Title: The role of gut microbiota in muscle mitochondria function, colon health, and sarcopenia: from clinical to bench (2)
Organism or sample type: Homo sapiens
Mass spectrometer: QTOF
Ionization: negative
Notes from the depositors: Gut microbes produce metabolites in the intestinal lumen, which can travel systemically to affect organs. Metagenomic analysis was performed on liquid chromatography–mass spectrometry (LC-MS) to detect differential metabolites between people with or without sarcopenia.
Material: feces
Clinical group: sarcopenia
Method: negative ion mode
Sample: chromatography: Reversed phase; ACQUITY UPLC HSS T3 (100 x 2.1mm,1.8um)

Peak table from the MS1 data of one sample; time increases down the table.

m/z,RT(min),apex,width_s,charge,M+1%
477.124,0.87,5.5e2,8,-,-
325.105,0.87,5.1e2,5,-,-
419.081,0.87,4.1e2,2,-,-
370.098,0.87,3.7e2,2,-,-
465.123,0.87,3.4e2,2,-,-
341.063,0.87,1.5e3,4,-,-
462.146,0.87,1.4e3,2,-,-
197.067,0.87,1.2e3,3,-,-
548.146,0.87,1.0e3,2,-,-
166.051,0.87,1.0e3,2,-,-
135.031,0.87,8.9e2,6,-,-
530.134,0.87,7.7e2,3,-,-
186.078,0.87,6.6e2,10,-,-
224.067,0.87,5.5e2,5,-,-
197.048,0.87,5.4e2,10,-,-
109.030,0.87,4.6e2,4,-,-
180.067,0.87,4.0e2,8,-,-
167.037,0.88,2.9e2,3,-,-
285.063,0.88,2.8e2,3,-,-
270.047,0.89,4.6e2,3,-,-
173.013,0.90,1.3e3,3,-,-
157.036,0.90,1.2e3,3,-,-
219.978,0.90,1.1e3,4,-,-
361.989,0.90,9.4e2,2,-,-
501.026,0.90,9.3e2,2,-,-
301.026,0.90,8.6e2,2,-,-
178.958,0.90,8.5e2,5,-,-
348.986,0.90,7.8e2,2,-,-
361.013,0.90,5.5e2,2,-,-
166.098,0.90,5.4e2,4,-,-
304.001,0.90,5.3e2,2,-,-
178.978,0.90,5.1e2,3,-,-
397.008,0.90,4.9e2,2,-,-
303.024,0.90,4.2e2,2,-,-
331.969,0.90,3.9e2,2,-,-
286.061,0.90,3.3e2,5,-,-
206.976,0.91,1.6e3,3,-,-
111.020,0.91,1.3e3,7,-,-
284.063,0.91,8.5e2,4,-,-
374.992,0.91,7.6e2,2,-,-
192.959,0.91,4.4e2,4,-,-
221.024,0.91,4.3e2,3,-,-
140.072,0.92,1.0e3,2,-,-
169.018,0.92,9.3e2,4,-,-
291.988,0.92,8.0e2,10,-,-
251.023,0.92,6.9e2,9,-,-
267.074,0.92,3.2e2,4,-,-
146.966,0.92,1.0e3,4,-,-
122.025,0.93,1.4e3,5,-,-
314.073,0.93,3.7e2,4,-,-
303.119,0.94,9.5e2,5,-,-
209.949,0.94,4.2e2,3,-,-
78.035,0.95,1.1e3,6,-,-
366.114,0.95,9.4e2,5,-,-
227.114,0.95,9.2e2,4,-,-
141.867,0.95,4.4e2,3,-,-
158.046,0.95,4.2e2,4,-,-
213.007,0.95,3.3e2,4,-,-
252.098,0.96,5.4e2,3,-,-
189.060,0.96,4.2e2,4,-,-
186.041,0.97,7.3e2,7,-,-
351.088,0.97,3.3e2,4,-,-
348.104,0.97,5.9e2,7,-,-
130.088,0.97,5.7e2,4,-,-
170.046,0.97,3.7e2,5,-,-
171.030,0.97,3.7e2,4,-,-
277.051,0.97,3.6e2,4,-,-
160.842,0.97,3.0e2,2,-,-
385.081,0.97,3.0e2,4,-,-
213.041,0.97,2.8e2,3,-,-
238.074,0.98,4.5e2,4,-,-
196.975,0.98,3.1e2,6,-,-
216.052,0.99,3.5e2,5,-,-
177.040,0.99,3.1e2,4,-,-
214.018,1.00,6.3e2,7,-,-
225.098,1.00,4.1e2,2,-,-
82.955,1.00,3.6e2,7,-,-
245.113,1.00,3.5e2,5,-,-
256.092,1.01,5.4e2,6,-,-
117.020,1.01,4.0e2,7,-,-
229.073,1.01,3.2e2,6,-,-
285.107,1.02,4.3e2,4,-,-
201.078,1.02,4.0e2,4,-,-
153.067,1.02,1.0e3,3,-,-
119.036,1.02,3.7e2,5,-,-
287.051,1.03,4.4e2,2,-,-
285.110,1.03,3.9e2,5,-,-
981.016,1.03,3.8e2,12,-,-
165.912,1.03,3.2e2,3,-,-
175.062,1.03,2.7e2,3,-,-
130.943,1.04,5.0e2,12,-,-
132.031,1.04,4.5e2,11,-,-
129.020,1.04,4.5e2,13,-,-
174.077,1.04,4.3e2,7,-,-
337.136,1.05,9.3e2,3,-,-
274.141,1.05,5.3e2,2,-,-
251.077,1.07,3.6e2,4,-,-
93.046,1.08,1.2e3,2,-,-
137.036,1.08,9.1e2,3,-,-
393.892,1.08,3.0e2,6,-,-
384.934,1.08,2.9e2,15,-,-
219.847,1.09,1.4e3,2,-,-
141.868,1.09,1.3e3,4,-,-
221.844,1.09,1.1e3,2,-,-
164.837,1.09,1.0e3,1,-,-
125.874,1.09,8.4e2,2,-,-
257.819,1.09,8.1e2,2,-,-
143.865,1.09,7.5e2,3,-,-
255.821,1.09,7.2e2,2,-,-
103.920,1.09,4.1e2,9,-,-
116.929,1.09,3.4e2,6,-,-
328.096,1.10,9.4e2,4,-,-
983.989,1.10,3.0e2,8,-,-
133.015,1.11,7.5e2,15,-,-
158.046,1.11,3.4e2,6,-,-
197.068,1.12,1.6e3,3,-,-
300.120,1.12,1.5e3,3,-,-
548.145,1.12,1.5e3,2,1,28
435.126,1.12,1.3e3,3,-,-
521.127,1.12,9.5e2,3,-,-
458.115,1.12,8.2e2,3,-,-
495.181,1.12,7.2e2,2,-,-
437.128,1.12,6.6e2,3,-,-
258.108,1.12,6.3e2,2,-,-
683.179,1.12,6.2e2,3,-,-
710.198,1.12,5.9e2,3,-,-
370.096,1.12,5.7e2,2,-,-
421.069,1.12,5.5e2,3,-,-
177.040,1.12,5.4e2,8,-,-
242.114,1.12,5.0e2,2,-,-
692.187,1.12,4.6e2,3,-,-
299.135,1.12,4.5e2,3,-,-
201.124,1.12,4.5e2,2,-,-
125.025,1.12,4.3e2,7,-,-
374.127,1.12,4.1e2,2,-,-
545.169,1.12,4.0e2,3,-,-
523.127,1.12,4.0e2,2,-,-
217.119,1.12,3.7e2,2,-,-
508.166,1.12,3.6e2,2,-,-
88.989,1.12,2.7e2,3,-,-
204.087,1.12,1.3e3,3,-,-
133.051,1.12,1.1e3,3,-,-
101.025,1.12,1.0e3,4,-,-
399.150,1.12,1.0e3,2,-,-
187.071,1.12,9.5e2,2,-,-
383.118,1.12,9.3e2,3,-,-
277.092,1.12,9.0e2,4,-,-
92.026,1.12,9.0e2,2,-,-
459.169,1.12,8.5e2,3,-,-
167.021,1.12,8.4e2,2,-,-
245.113,1.12,8.2e2,5,-,-
82.955,1.12,8.1e2,5,-,-
286.095,1.12,7.9e2,5,-,-
100.077,1.12,7.9e2,2,-,-
170.046,1.12,7.7e2,4,-,-
497.119,1.12,7.4e2,2,-,-
226.081,1.12,7.0e2,3,-,-
256.092,1.12,6.7e2,4,-,-
185.047,1.12,6.6e2,4,-,-
565.108,1.12,6.5e2,3,-,-
403.057,1.12,6.5e2,3,-,-
333.087,1.12,6.5e2,2,-,-
303.118,1.12,6.4e2,2,-,-
203.056,1.12,6.1e2,8,-,-
361.073,1.12,6.1e2,3,-,-
647.200,1.12,5.8e2,2,-,-
583.119,1.12,5.5e2,2,-,-
289.140,1.12,5.4e2,3,-,-
148.044,1.12,5.3e2,2,-,-
179.056,1.12,5.2e2,3,-,-
393.103,1.12,5.1e2,3,-,-
316.113,1.12,5.0e2,2,-,-
338.070,1.12,4.8e2,4,-,-
119.035,1.12,4.8e2,2,-,-
71.014,1.12,4.8e2,3,-,-
293.087,1.12,4.7e2,3,-,-
455.139,1.12,4.6e2,4,-,-
253.083,1.12,4.5e2,2,-,-
263.077,1.12,4.5e2,2,-,-
147.030,1.12,4.5e2,17,-,-
160.062,1.12,4.4e2,6,-,-
291.070,1.12,4.2e2,3,-,-
237.044,1.12,4.2e2,2,-,-
216.053,1.12,4.1e2,2,-,-
347.104,1.12,4.1e2,4,-,-
108.046,1.12,4.1e2,5,-,-
194.997,1.12,4.0e2,5,-,-
416.107,1.12,4.0e2,5,-,-
218.067,1.12,3.8e2,3,-,-
69.035,1.12,3.0e2,5,-,-
89.025,1.13,1.3e3,5,-,-
258.992,1.13,1.3e3,3,-,-
231.050,1.13,1.3e3,3,-,-
467.139,1.13,9.8e2,5,-,-
503.117,1.13,9.6e2,4,-,-
292.103,1.13,9.5e2,4,-,-
205.071,1.13,9.5e2,3,-,-
233.066,1.13,9.0e2,3,-,-
485.150,1.13,8.4e2,3,-,-
217.072,1.13,7.9e2,3,-,-
